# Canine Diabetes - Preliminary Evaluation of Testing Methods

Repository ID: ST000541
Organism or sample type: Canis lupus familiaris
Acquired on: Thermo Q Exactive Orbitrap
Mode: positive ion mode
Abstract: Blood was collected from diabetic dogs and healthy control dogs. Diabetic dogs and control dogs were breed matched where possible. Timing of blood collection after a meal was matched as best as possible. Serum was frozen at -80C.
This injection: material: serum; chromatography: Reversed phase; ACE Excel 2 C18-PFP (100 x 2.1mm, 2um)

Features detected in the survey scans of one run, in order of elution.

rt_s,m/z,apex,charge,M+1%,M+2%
532,233.0914,8.8e5,1,14,-
532,88.0756,2.7e5,-,-,-
532,83.5168,2.2e5,-,-,-
532,179.0633,3.5e5,1,15,-
532,177.0490,2.0e5,2,20,-
533,245.1377,2.9e5,1,16,-
533,283.0069,3.1e5,1,15,107
533,79.0178,2.6e5,-,-,-
533,82.0221,6.5e5,-,-,-
534,238.1066,4.3e5,-,-,-
534,83.5169,2.3e5,-,-,-
534,248.1022,1.7e5,1,18,-
534,89.5066,1.3e6,-,-,-
535,95.0438,2.3e5,-,-,-
535,234.1329,1.9e5,-,-,-
535,217.1065,6.4e5,1,10,-
535,82.0221,6.3e5,-,-,-
535,271.1145,5.3e5,1,14,-
535,79.0178,2.5e5,-,-,-
536,363.2366,2.1e5,1,16,-
536,253.1767,2.0e5,1,19,-
536,88.0756,2.7e5,-,-,-
537,99.0138,2.7e5,-,-,-
537,309.2263,2.5e5,1,22,-
537,285.1304,1.9e5,1,6,-
537,365.1196,1.7e5,1,24,-
537,331.2081,3.0e5,1,18,-
538,95.0438,2.7e5,-,-,-
538,153.0543,5.6e5,1,10,-
538,260.1849,4.8e5,1,16,-
538,102.0060,3.0e5,-,-,-
538,129.1272,2.2e5,1,7,-
538,73.5316,1.7e5,-,-,-
538,82.0221,6.3e5,-,-,-
539,111.5367,4.8e5,-,-,-
539,83.5168,2.8e5,-,-,-
539,90.5068,2.6e5,-,-,-
540,204.1127,6.5e5,1,11,-
540,363.2365,2.4e5,1,23,-
540,95.0442,2.1e5,-,-,-
541,221.6086,3.8e5,2,25,-
541,229.1406,3.5e5,1,14,-
541,82.5371,3.4e5,-,-,-
541,224.1849,2.6e5,1,16,-
541,207.1586,5.4e5,1,10,-
542,90.5067,2.2e5,-,-,-
542,200.0701,3.8e5,1,16,-
542,89.5066,1.3e6,-,-,-
542,329.1560,4.2e5,1,14,-
542,102.0068,3.0e5,-,-,-
543,111.5406,8.2e5,-,-,-
543,345.2262,3.4e5,1,23,-
543,380.2633,1.8e5,-,-,-
543,133.0884,1.3e6,1,9,-
543,130.0650,1.2e6,1,9,-
543,199.9870,8.0e5,1,3,-
543,102.5322,7.7e5,-,-,-
543,84.0637,6.2e5,-,-,-
543,154.9899,5.1e5,-,-,-
543,106.0644,2.9e5,-,-,-
544,79.0177,3.2e5,-,-,-
544,88.0756,2.9e5,-,-,-
544,147.0306,1.9e5,-,-,-
544,171.0053,1.7e5,-,-,-
544,202.1222,1.0e6,1,16,-
544,208.0388,6.8e5,-,-,-
544,186.0184,1.9e5,-,-,-
544,185.0229,4.2e5,-,-,-
545,92.5223,4.4e5,-,-,-
545,90.5067,2.4e5,-,-,-
545,363.2366,2.0e5,1,17,-
547,82.0221,6.2e5,-,-,-
547,89.5066,1.4e6,-,-,-
547,90.5067,2.7e5,-,-,-
547,99.0138,2.6e5,-,-,-
547,83.5168,2.3e5,-,-,-
548,90.5067,2.4e5,-,-,-
549,95.0438,2.7e5,-,-,-
549,329.1562,2.6e5,1,19,-
549,233.0914,3.3e5,1,14,-
550,79.0178,2.6e5,-,-,-
550,82.5371,3.7e5,-,-,-
551,82.0221,6.2e5,-,-,-
551,177.1269,2.5e5,1,14,-
551,83.5169,2.8e5,-,-,-
551,153.0543,3.7e5,1,11,-
551,135.0438,2.5e5,1,14,-
551,269.0888,2.0e5,1,14,-
552,184.0571,5.1e5,2,22,-
552,202.1433,3.5e5,1,12,-
552,89.5066,1.4e6,-,-,-
553,82.0220,5.3e5,-,-,-
553,90.5067,2.5e5,-,-,-
553,83.5168,2.1e5,-,-,-
553,171.1011,8.0e5,1,13,-
553,189.1117,4.9e5,1,10,-
553,175.5726,4.0e5,2,20,-
553,125.0960,1.8e5,-,-,-
554,89.5066,1.4e6,-,-,-
554,188.0614,7.0e5,2,24,-
